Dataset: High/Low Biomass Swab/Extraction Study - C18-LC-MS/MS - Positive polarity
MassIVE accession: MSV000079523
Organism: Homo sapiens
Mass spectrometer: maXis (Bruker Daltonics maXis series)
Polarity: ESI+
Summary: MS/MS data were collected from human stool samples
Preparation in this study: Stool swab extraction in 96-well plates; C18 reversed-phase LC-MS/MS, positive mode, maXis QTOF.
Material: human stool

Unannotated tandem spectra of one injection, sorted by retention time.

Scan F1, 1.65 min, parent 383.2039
223.095	100.0
225.111	96.9
183.099	88.1
181.077	51.9
297.047	41.3
109.104	38.7
181.086	38.1
209.062	37.5
216.044	36.9
105.034	36.3
271.022	36.3
280.241	35.6
367.079	35.6
199.028	35.0
221.022	35.0
367.148	35.0
180.090	34.4
318.101	34.4
205.082	33.7
229.117	33.1
251.129	33.1
331.219	33.1

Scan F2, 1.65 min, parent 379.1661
219.054	100.0
237.065	56.3
173.048	33.3
206.019	29.9
299.072	29.9
312.987	29.0
354.219	29.0
301.128	28.6
222.082	27.3
199.080	26.8
193.083	26.4
360.194	26.4
223.094	25.5
229.063	25.5
331.096	25.5
242.070	24.7
245.068	24.7
119.083	24.2
181.082	23.4
183.100	22.9
235.060	22.1
364.053	22.1

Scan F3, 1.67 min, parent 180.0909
125.100	100.0
171.084	73.4
97.991	61.7
99.027	58.6
139.063	58.6
159.079	57.0
163.032	56.2
107.087	53.1
143.956	51.6
131.049	50.0
140.047	50.0
169.045	48.4
113.024	46.9
142.019	46.1
158.973	45.3
123.038	44.5
153.073	44.5
161.051	43.0
175.977	43.0
118.047	42.2
125.066	40.6
156.996	39.8

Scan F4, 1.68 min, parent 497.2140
337.105	100.0
338.102	52.3
365.134	21.3
195.074	12.9
143.111	12.8
340.954	12.0
312.096	11.8
279.097	11.6
371.078	10.9
278.101	10.7
238.066	10.5
181.084	10.4
197.053	10.4
255.119	10.4
341.171	10.4
441.341	10.4
317.130	10.2
232.097	9.8
355.118	9.8
484.281	9.8
297.030	9.6
321.168	9.4

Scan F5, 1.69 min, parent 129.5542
127.053	100.0
118.045	63.5
111.046	39.3
100.037	38.8
91.022	37.1
122.035	36.5
98.017	35.4
119.038	35.4
127.011	33.2
117.050	32.6
109.041	32.0
101.059	30.9
111.011	26.4
126.040	25.3
128.021	21.4

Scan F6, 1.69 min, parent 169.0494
169.052	100.0
123.082	46.9
141.055	25.7
116.966	23.4
122.109	23.4
154.056	23.4
129.942	22.4
148.052	20.5
97.991	20.1
144.958	19.8
167.063	19.8
159.078	19.1
125.058	18.8
139.979	18.8
151.968	18.8
125.022	17.8
149.965	17.5
125.095	17.2
123.049	16.2
156.044	15.8
147.023	15.5
120.033	15.2

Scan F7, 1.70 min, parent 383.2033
223.094	100.0
225.109	71.0
183.098	60.0
121.028	33.0
99.080	21.7
199.062	20.8
184.099	20.6
226.118	18.6
224.095	18.3
222.963	17.2
121.066	16.3
222.996	16.3
230.939	16.3
333.152	16.1
168.035	15.8
169.019	15.5
181.091	15.5
184.049	15.5
207.048	15.5
219.108	15.5
321.208	15.2
347.135	14.9

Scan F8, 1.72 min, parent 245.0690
245.067	100.0
167.087	97.4
235.086	92.1
199.065	62.5
230.112	50.6
181.062	48.0
121.066	46.7
158.089	46.0
181.074	45.4
172.095	44.7
199.034	44.1
163.090	43.4
204.109	42.8
179.114	41.5
127.082	40.1
203.933	40.1
233.083	39.5
212.096	38.8
160.093	37.5
163.024	36.8
239.027	36.2
176.072	34.9

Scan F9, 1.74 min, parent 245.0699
245.067	100.0
167.078	86.4
217.076	83.6
162.003	55.0
214.105	51.4
226.151	48.6
212.059	47.9
170.083	47.1
174.081	45.0
181.056	45.0
179.079	44.3
83.087	43.6
144.976	41.4
191.145	41.4
171.082	40.7
155.039	38.6
211.091	37.9
105.031	37.1
139.110	37.1
186.110	37.1
201.005	37.1
96.042	36.4

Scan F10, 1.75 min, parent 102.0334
88.024	100.0
79.016	42.6
97.028	20.1
91.026	17.3
100.025	15.0
78.986	14.1
82.023	11.2
84.960	10.5
90.059	10.5
100.005	4.9

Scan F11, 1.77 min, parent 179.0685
170.079	100.0
171.089	73.0
169.044	62.6
139.077	59.1
139.044	53.9
179.068	53.0
109.040	46.9
142.042	45.2
151.074	45.2
143.103	43.5
150.006	41.7
167.086	40.9
136.106	39.1
156.058	39.1
143.994	37.4
141.051	36.5
151.985	36.5
168.995	36.5
122.067	34.8
95.047	33.0
126.979	28.7
116.968	25.2

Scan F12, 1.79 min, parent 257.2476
257.251	100.0
240.149	66.7
164.985	55.1
224.033	51.7
114.089	47.6
97.101	46.3
226.088	45.6
130.047	44.9
233.089	44.9
165.087	42.8
93.088	42.2
191.062	42.2
167.145	41.5
213.059	41.5
249.096	41.5
163.080	40.8
171.085	40.1
251.053	40.1
218.076	39.5
243.049	39.5
101.059	38.8
235.058	38.8

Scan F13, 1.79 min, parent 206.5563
105.032	100.0
141.981	84.0
175.032	83.0
189.133	74.5
195.047	68.1
201.067	68.1
173.043	67.0
119.024	63.8
189.054	63.8
103.005	61.7
186.099	61.7
141.030	60.6
152.112	60.6
186.074	60.6
125.064	59.6
171.108	59.6
179.068	59.6
160.992	58.5
181.056	54.2
155.104	52.1
177.063	52.1
119.001	51.1

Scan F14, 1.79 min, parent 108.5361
106.036	100.0
80.944	98.0
105.017	48.0
104.937	38.0

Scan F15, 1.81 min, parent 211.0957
105.034	100.0
149.059	94.1
147.079	65.6
125.985	58.4
139.042	49.3
181.064	48.0
121.060	42.8
169.068	42.2
187.038	42.2
130.085	41.6
189.081	40.9
152.974	40.3
98.971	38.3
141.096	37.7
157.987	37.7
187.087	37.7
191.104	37.7
194.075	37.0
195.129	37.0
207.039	36.4
135.041	35.7
150.079	34.4

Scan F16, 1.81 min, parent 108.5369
98.511	100.0
96.007	37.4
106.495	35.1
90.526	28.1
96.509	26.4
87.512	19.5
89.939	19.5
97.027	6.9

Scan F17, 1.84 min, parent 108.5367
105.029	100.0
97.027	83.6
97.989	73.1
87.001	70.2
101.007	50.7
96.103	49.2
106.856	49.2
80.990	44.8

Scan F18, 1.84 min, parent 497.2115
337.105	100.0
338.109	24.4
229.042	22.0
365.135	19.8
185.083	18.1
205.988	16.5
406.331	16.1
250.067	14.7
398.110	14.3
340.110	13.6
240.048	13.4
241.091	13.4
107.050	13.0
341.240	13.0
437.170	13.0
199.090	12.6
337.183	12.6
170.057	12.4
317.126	12.4
359.093	12.4
375.103	12.4
85.064	12.2

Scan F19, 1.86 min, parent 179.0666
145.051	100.0
137.100	88.9
138.047	87.6
148.037	86.4
96.091	85.2
125.101	85.2
162.094	85.2
160.070	76.6
137.017	74.1
139.007	69.1
85.066	66.7
167.068	66.7
105.037	65.4
151.069	64.2
163.067	64.2
170.077	62.9
168.038	61.7
171.083	61.7
123.953	60.5
131.083	59.3
126.044	56.8
159.066	56.8

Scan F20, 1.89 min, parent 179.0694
155.986	100.0
179.073	93.8
115.041	93.0
157.031	65.8
164.057	65.8
121.066	61.4
139.061	61.4
167.033	59.7
171.036	58.8
118.045	57.0
127.011	57.0
143.107	57.0
119.053	55.3
127.049	55.3
147.052	55.3
100.035	53.5
105.035	53.5
144.025	52.6
135.048	50.9
137.057	50.9
125.964	50.0
121.973	49.1

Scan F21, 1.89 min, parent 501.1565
501.158	100.0
297.129	36.4
499.173	27.5
185.084	23.1
347.138	21.3
244.051	21.0
300.084	21.0
330.047	20.7
137.063	20.1
233.065	20.1
158.154	19.4
225.105	19.4
420.056	19.4
185.105	18.5
298.158	17.9
301.152	17.6
333.128	17.6
261.065	17.3
341.115	17.3
349.067	17.3
187.059	17.0
303.081	17.0

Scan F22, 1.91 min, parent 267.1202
267.118	100.0
209.042	57.9
99.120	38.7
164.039	29.6
102.057	27.1
165.062	26.2
95.087	25.8
188.090	25.0
210.077	25.0
197.018	24.2
249.030	24.2
154.876	23.8
179.109	23.8
186.962	23.8
198.104	23.3
211.044	23.3
249.144	23.3
95.049	22.9
98.975	22.9
133.100	22.9
181.054	22.5
224.983	22.1

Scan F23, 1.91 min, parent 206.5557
160.985	100.0
193.038	78.9
101.057	67.3
106.033	67.3
126.020	66.3
171.104	65.3
79.054	64.2
124.082	64.2
170.090	64.2
201.008	64.2
105.032	63.1
136.053	62.1
138.047	62.1
165.087	61.1
145.060	60.0
175.042	60.0
178.112	60.0
147.043	58.9
178.052	58.9
159.003	56.8
169.083	56.8
179.052	56.8

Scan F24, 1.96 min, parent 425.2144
291.087	100.0
225.110	79.6
223.093	51.8
226.112	35.1
292.091	34.4
139.037	24.2
123.040	20.5
331.110	15.2
227.105	12.9
240.042	12.9
188.070	12.3
315.115	12.3
127.044	12.1
140.043	12.1
183.106	12.1
185.080	12.1
226.170	12.1
328.143	11.7
252.086	11.5
267.120	11.3
284.098	11.1
409.162	11.1

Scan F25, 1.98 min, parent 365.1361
365.135	100.0
167.071	50.0
195.062	22.2
185.078	18.4
338.155	16.5
111.987	16.0
213.067	15.6
264.971	15.6
319.062	15.6
167.107	15.2
124.993	14.6
327.042	14.3
319.101	14.1
197.086	13.7
168.069	13.5
149.099	13.1
98.976	12.9
265.713	12.7
227.024	12.4
290.091	12.4
93.034	12.2
347.108	12.2

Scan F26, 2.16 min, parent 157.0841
157.083	100.0
146.061	24.3
139.080	22.8
124.046	20.3
130.056	20.0
97.067	18.8
155.074	18.8
151.043	17.8
106.015	17.5
145.060	16.3
128.109	15.7
141.090	15.1
98.975	14.8
95.088	14.1
128.014	13.5
140.082	13.5
139.112	12.3
143.004	11.1
128.136	9.2

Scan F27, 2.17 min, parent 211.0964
149.061	100.0
211.093	85.2
167.070	59.2
163.039	58.7
195.098	58.2
151.038	53.1
155.073	53.1
193.129	52.5
95.050	44.9
147.081	44.9
195.127	36.7
137.028	36.2
193.087	36.2
127.118	33.7
135.045	33.7
200.036	33.2
130.086	32.6
169.052	32.6
153.090	31.1
99.045	30.6
126.040	30.6
176.072	30.1

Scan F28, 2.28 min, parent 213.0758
213.075	100.0
163.039	46.7
155.071	37.6
167.068	37.0
200.053	36.5
107.050	32.6
140.048	29.8
195.065	27.9
189.048	27.3
143.004	19.6
137.061	19.1
164.080	19.1
184.071	19.1
205.050	19.1
194.157	18.5
158.963	18.2
179.103	18.2
149.091	17.7
173.082	17.7
188.988	17.4
125.056	17.1
143.053	17.1

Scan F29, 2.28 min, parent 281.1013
259.069	100.0
223.055	90.0
281.098	87.5
185.082	69.6
265.139	60.2
277.076	57.1
250.085	56.0
204.079	48.7
251.089	45.6
253.116	45.6
263.089	44.0
154.061	40.8
109.067	40.3
141.011	39.3
85.101	38.2
171.983	38.2
216.073	37.7
221.077	37.7
197.086	36.1
255.076	36.1
218.053	35.6
125.051	34.5

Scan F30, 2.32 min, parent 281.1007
281.101	100.0
268.070	99.5
185.082	99.0
259.063	89.1
263.092	69.0
207.094	66.2
265.150	55.7
201.005	52.4
154.056	48.6
223.055	46.7
221.087	45.7
277.077	43.3
251.105	40.0
161.012	39.5
250.111	39.5
202.038	39.0
212.056	38.6
123.076	38.1
189.057	37.6
180.097	37.1
225.070	36.7
188.068	36.2

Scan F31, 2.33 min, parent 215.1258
215.125	100.0
181.084	21.2
197.116	16.1
199.094	14.9
179.103	13.2
198.148	12.5
168.073	11.9
109.059	11.1
189.048	11.0
210.060	10.5
157.088	10.0
158.998	9.9
174.081	9.7
130.125	9.6
151.040	9.4
93.071	9.3
191.043	9.3
139.077	9.1
184.073	9.1
188.141	9.1
99.045	9.0
111.080	8.8

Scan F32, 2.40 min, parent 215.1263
215.125	100.0
139.074	9.5
197.121	9.0
205.059	8.7
151.072	7.4
193.063	6.5
198.148	6.1
82.028	6.0
157.084	5.4
181.079	5.2
141.056	5.0
194.092	5.0
93.071	4.9
181.120	4.9
183.057	4.8
186.069	4.8
122.030	4.8
185.078	4.8
199.095	4.6
125.091	4.5
185.156	4.5
111.083	4.5

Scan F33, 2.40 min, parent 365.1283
365.128	100.0
167.070	79.9
363.163	54.3
270.084	13.8
168.073	13.0
171.100	11.8
193.082	11.8
306.106	10.9
117.091	10.8
313.115	10.7
307.053	10.4
195.081	10.2
203.068	10.2
272.054	10.2
179.082	10.0
181.088	10.0
202.123	10.0
131.046	9.5
349.112	9.5
356.138	9.5
169.071	9.3
199.066	9.1

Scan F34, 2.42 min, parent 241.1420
241.141	100.0
199.064	22.0
149.099	18.1
223.138	17.1
140.045	14.6
207.131	13.6
151.106	13.0
92.057	12.5
119.083	11.9
159.081	10.4
110.041	9.7
231.068	9.6
165.051	9.4
183.138	9.0
151.035	8.9
113.059	8.6
207.100	8.6
115.050	8.5
143.101	8.5
119.048	8.4
139.078	8.1
99.046	8.0

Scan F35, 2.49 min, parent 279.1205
279.119	100.0
243.160	23.8
177.050	18.3
217.122	16.8
221.102	12.7
233.075	12.4
268.078	12.0
258.076	11.4
109.069	10.9
175.079	10.9
244.127	10.9
212.075	10.7
245.074	10.7
254.818	10.6
136.060	10.2
261.127	10.2
150.972	10.1
245.040	10.1
277.074	10.1
154.992	9.9
172.096	9.9
209.053	9.9

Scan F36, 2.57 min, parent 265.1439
265.143	100.0
175.074	21.1
133.050	20.8
247.135	15.5
245.112	14.7
144.056	14.1
119.085	13.9
99.043	13.7
193.084	13.7
249.145	11.6
217.128	11.3
164.118	10.8
165.102	10.4
160.063	10.0
203.065	9.9
228.110	9.8
184.062	9.1
244.078	9.0
115.036	8.9
160.121	8.9
165.054	8.9
98.983	8.6

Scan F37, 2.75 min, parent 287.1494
213.112	100.0
167.070	50.3
183.066	49.3
195.102	43.9
214.119	43.9
253.138	38.9
95.085	32.5
168.070	32.5
163.072	31.8
201.101	30.3
139.075	27.1
191.107	26.1
198.064	25.4
159.015	25.0
81.071	24.3
97.031	24.3
209.076	24.3
217.074	24.3
268.159	24.3
156.198	23.9
209.113	23.9
250.117	23.9

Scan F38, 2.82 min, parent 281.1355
281.137	100.0
265.141	18.2
229.124	15.1
265.149	13.5
263.094	13.0
141.065	12.5
187.072	12.3
165.090	12.2
253.122	12.2
223.129	12.0
127.040	11.8
143.071	11.6
223.103	11.4
123.077	10.9
131.048	10.7
159.081	10.7
251.128	10.6
98.062	9.3
217.941	9.3
252.130	9.1
107.047	8.8
167.109	8.8

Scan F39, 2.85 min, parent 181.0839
181.084	100.0
123.043	36.4
99.044	26.9
154.087	26.4
153.056	22.8
155.070	20.3
121.108	19.8
175.026	19.4
117.039	17.8
140.048	16.6
145.051	15.9
142.063	15.7
174.932	15.3
128.048	15.0
113.060	14.8
113.969	14.6
121.029	14.6
137.093	14.6
162.000	14.6
133.057	14.3
136.127	14.3
138.047	14.3

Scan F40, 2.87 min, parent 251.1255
251.127	100.0
221.046	39.7
232.070	30.4
233.152	30.4
99.046	26.5
173.080	18.4
175.079	17.9
181.065	17.7
187.060	17.1
222.133	17.1
153.094	16.9
218.106	16.9
157.101	16.6
190.091	16.4
211.084	16.4
226.046	16.1
235.096	16.1
95.045	15.3
170.062	15.1
217.144	14.8
123.047	14.6
155.064	14.6

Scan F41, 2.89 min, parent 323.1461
323.145	100.0
141.094	22.3
159.099	13.5
95.084	10.7
175.082	8.7
138.090	8.6
98.066	7.7
306.138	7.5
321.128	7.3
312.034	6.4
305.134	6.3
223.090	6.2
239.114	6.2
246.158	6.2
230.134	5.7
180.054	5.6
105.065	5.5
286.172	5.4
233.079	5.2
288.100	5.2
287.162	5.2
157.031	5.1

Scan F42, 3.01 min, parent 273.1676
273.168	100.0
252.098	10.5
153.092	8.1
95.083	7.0
227.126	6.9
191.083	6.8
107.048	6.7
242.095	6.6
255.124	6.6
141.091	6.2
249.099	6.1
184.057	5.8
246.071	5.7
257.086	5.7
150.055	5.7
214.125	5.7
231.038	5.4
239.122	5.3
251.093	5.3
159.008	5.2
241.079	5.2
264.305	5.2

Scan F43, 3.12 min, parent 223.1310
223.131	100.0
165.089	30.2
169.063	20.5
83.088	20.4
187.120	20.0
207.142	19.8
149.098	18.5
206.050	14.7
119.084	14.6
174.041	13.1
178.064	12.5
125.097	12.4
106.030	12.2
160.056	12.0
182.070	11.8
200.079	11.8
146.082	11.6
84.092	11.5
147.043	11.5
111.036	10.9
189.095	10.9
205.087	10.7

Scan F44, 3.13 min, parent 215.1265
151.067	100.0
197.115	66.0
131.087	63.0
169.096	59.4
206.179	55.1
206.107	52.9
128.025	51.5
212.082	50.7
133.100	49.3
109.100	46.4
137.095	46.4
160.077	46.4
161.093	45.7
173.059	45.7
196.088	45.7
189.004	44.9
153.092	44.2
187.041	44.2
163.088	43.5
125.071	42.8
135.117	42.8
143.065	42.8

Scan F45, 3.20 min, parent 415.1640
415.164	100.0
245.069	68.4
227.060	58.3
211.093	30.2
263.081	30.2
233.082	26.0
173.059	22.5
209.118	19.3
205.084	18.7
228.063	18.7
277.107	18.7
229.109	17.3
123.082	15.7
181.052	15.7
216.132	15.7
95.083	14.7
297.078	14.5
153.052	13.9
171.100	13.9
209.048	13.7
258.087	13.7
175.076	13.5

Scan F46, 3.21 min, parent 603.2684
415.164	100.0
227.059	32.2
245.071	29.3
416.165	21.4
324.105	15.2
181.050	12.7
263.082	12.2
209.051	8.5
209.083	8.0
418.158	8.0
305.134	7.2
307.151	7.2
183.064	7.1
417.149	6.7
321.166	6.6
433.175	5.6
197.082	5.6
415.218	5.0
345.144	5.0
323.140	4.8
397.155	4.5
163.040	4.5

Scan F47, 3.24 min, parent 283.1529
283.150	100.0
183.100	40.4
261.042	20.0
265.143	16.7
109.063	15.8
225.091	15.2
163.113	14.2
139.111	13.5
243.031	12.8
99.044	12.7
245.072	12.1
227.063	11.5
165.090	9.9
181.046	9.9
115.056	9.6
207.122	9.6
228.068	9.6
242.154	9.6
121.060	9.4
123.100	9.4
142.094	9.4
101.059	9.0

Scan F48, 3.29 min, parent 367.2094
367.209	100.0
365.197	21.8
365.142	18.8
149.094	14.3
333.202	12.2
349.202	11.0
123.080	10.3
249.145	9.8
347.194	9.3
209.117	9.0
167.075	8.7
137.086	8.5
93.080	8.4
289.083	8.4
336.121	7.9
272.139	7.8
155.106	7.7
201.118	7.1
211.162	7.1
273.111	7.0
365.652	6.9
154.095	6.8

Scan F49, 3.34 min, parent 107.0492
107.050	100.0
95.016	6.8

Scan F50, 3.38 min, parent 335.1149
230.071	100.0
333.167	26.2
160.991	20.5
267.058	20.3
301.178	20.1
150.059	15.1
251.134	14.7
172.140	14.5
333.222	14.0
144.977	12.9
244.088	12.9
295.046	12.7
236.131	12.3
106.044	12.1
151.081	12.1
197.017	12.1
248.099	12.1
268.059	11.9
291.189	11.7
317.179	11.7
204.030	11.5
162.089	11.4

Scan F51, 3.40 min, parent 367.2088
367.211	100.0
195.099	55.5
365.191	21.0
349.201	16.3
365.141	14.4
251.123	11.3
309.166	9.1
291.159	6.4
223.128	5.8
158.133	5.6
205.117	5.6
188.100	5.4
315.154	5.3
137.096	5.0
282.131	4.9
213.095	4.8
280.158	4.7
264.120	4.5
272.057	4.4
351.198	4.4
195.136	4.4
273.127	4.4

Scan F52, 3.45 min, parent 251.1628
251.161	100.0
165.090	22.2
173.059	15.9
149.065	14.8
220.075	14.4
229.078	14.4
109.104	13.8
247.075	13.8
209.147	13.5
195.099	13.1
199.146	13.1
205.087	13.1
155.069	12.7
141.087	12.5
148.051	12.5
232.103	12.5
211.085	12.3
159.116	11.8
169.118	11.8
211.133	11.8
167.072	11.6
230.075	11.6

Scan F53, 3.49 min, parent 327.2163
309.206	100.0
143.105	82.5
291.196	78.9
327.221	75.2
131.083	71.6
151.111	69.6
135.082	58.3
224.092	57.7
127.077	56.2
193.120	55.2
165.127	53.6
125.097	50.5
318.665	50.5
95.085	50.0
185.115	49.5
107.086	48.5
109.065	45.4
309.118	44.8
191.146	43.8
105.036	42.8
181.129	42.8
173.134	41.7

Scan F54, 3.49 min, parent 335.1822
335.184	100.0
333.166	30.4
295.046	17.5
151.035	16.4
181.047	15.8
183.106	14.1
233.105	14.0
229.074	13.7
171.119	12.5
263.164	12.5
313.156	12.2
298.110	12.1
162.096	11.6
174.073	11.6
167.106	11.4
254.117	11.1
154.903	10.9
97.029	10.4
248.115	10.4
171.080	10.3
223.123	10.3
250.107	10.3

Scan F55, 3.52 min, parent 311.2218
275.202	100.0
293.215	87.8
293.175	87.2
143.102	82.6
311.223	80.8
240.159	66.8
99.049	60.4
309.206	60.4
165.128	57.0
277.149	57.0
235.054	56.4
121.031	55.2
189.125	52.3
151.111	51.2
293.138	51.2
193.162	50.6
257.187	50.6
167.148	50.0
136.117	48.8
173.058	47.7
184.076	47.7
187.145	44.2

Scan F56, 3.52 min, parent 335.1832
335.184	100.0
181.049	32.1
186.064	23.3
228.071	18.1
147.081	16.0
216.099	15.8
240.054	15.6
137.058	15.5
167.069	15.5
150.063	13.9
333.192	13.9
249.100	13.4
333.163	13.4
155.106	12.8
239.184	12.4
289.190	12.4
185.091	12.2
218.068	12.2
284.148	12.2
285.118	12.0
175.079	11.8
121.101	11.6

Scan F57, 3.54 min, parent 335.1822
335.183	100.0
181.047	29.5
172.132	17.3
333.175	17.1
206.165	15.5
101.061	11.9
223.132	11.9
265.150	11.9
306.144	11.9
247.123	11.8
189.100	11.3
237.149	11.3
112.083	10.6
167.070	10.6
278.081	10.6
282.191	10.5
191.139	10.2
318.161	10.2
95.082	10.0
235.084	10.0
333.140	10.0
180.068	9.8

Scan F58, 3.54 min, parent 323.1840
323.185	100.0
321.169	45.5
207.139	32.1
93.069	31.0
107.050	31.0
306.208	30.7
247.090	29.6
265.133	28.5
159.114	26.0
147.045	22.5
130.047	21.6
203.106	21.6
99.100	21.4
220.845	20.3
123.117	20.0
210.092	19.7
232.021	19.7
155.064	18.6
155.104	18.6
284.135	18.1
252.127	17.5
136.110	17.3

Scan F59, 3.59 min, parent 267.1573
267.157	100.0
249.151	26.9
210.086	24.8
152.087	21.9
93.069	20.1
166.059	19.8
183.100	19.3
187.067	16.0
249.112	15.5
248.113	15.0
112.038	14.6
127.111	14.6
176.109	14.4
215.147	13.5
189.130	12.8
125.057	12.3
191.069	11.9
250.156	11.9
251.081	11.9
85.068	11.8
123.126	11.8
139.075	11.8

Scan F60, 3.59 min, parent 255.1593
149.060	100.0
220.135	80.6
141.094	67.9
179.068	61.2
238.144	57.1
192.140	53.6
169.090	52.1
237.154	45.4
255.161	43.9
218.126	41.8
105.044	41.3
209.124	39.3
107.052	38.8
250.126	38.8
163.113	38.3
216.108	38.3
237.130	35.2
112.050	34.7
88.044	32.6
127.109	32.6
172.103	32.6
188.092	32.6

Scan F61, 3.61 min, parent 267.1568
267.156	100.0
175.042	13.4
166.058	12.5
178.097	10.8
151.072	10.6
209.120	10.5
249.115	10.5
210.088	10.0
225.108	9.3
249.150	9.2
179.106	9.1
188.117	8.8
207.208	8.4
99.047	7.3
163.075	7.3
246.096	7.1
178.124	7.0
230.120	6.8
192.076	6.7
83.083	6.6
229.033	6.6
237.134	6.6

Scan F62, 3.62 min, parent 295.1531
295.154	100.0
209.116	23.0
153.092	21.6
179.002	19.6
293.208	19.1
85.066	18.9
196.005	18.5
119.090	17.5
277.182	17.5
177.095	16.9
185.053	16.6
243.071	16.4
277.149	15.9
137.031	15.7
277.217	15.7
196.108	15.5
253.075	15.5
206.131	15.3
120.037	15.0
169.099	14.8
107.045	14.4
127.114	14.4

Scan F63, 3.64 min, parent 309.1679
309.167	100.0
265.174	11.3
195.115	11.0
99.045	8.8
293.213	8.7
291.198	8.6
133.100	8.4
284.070	8.2
136.087	7.8
165.091	7.5
293.133	7.5
147.083	7.2
307.153	7.1
161.100	7.0
233.080	6.8
295.743	6.8
164.059	6.6
221.108	6.4
108.052	6.3
111.082	6.3
206.171	6.3
177.129	6.2
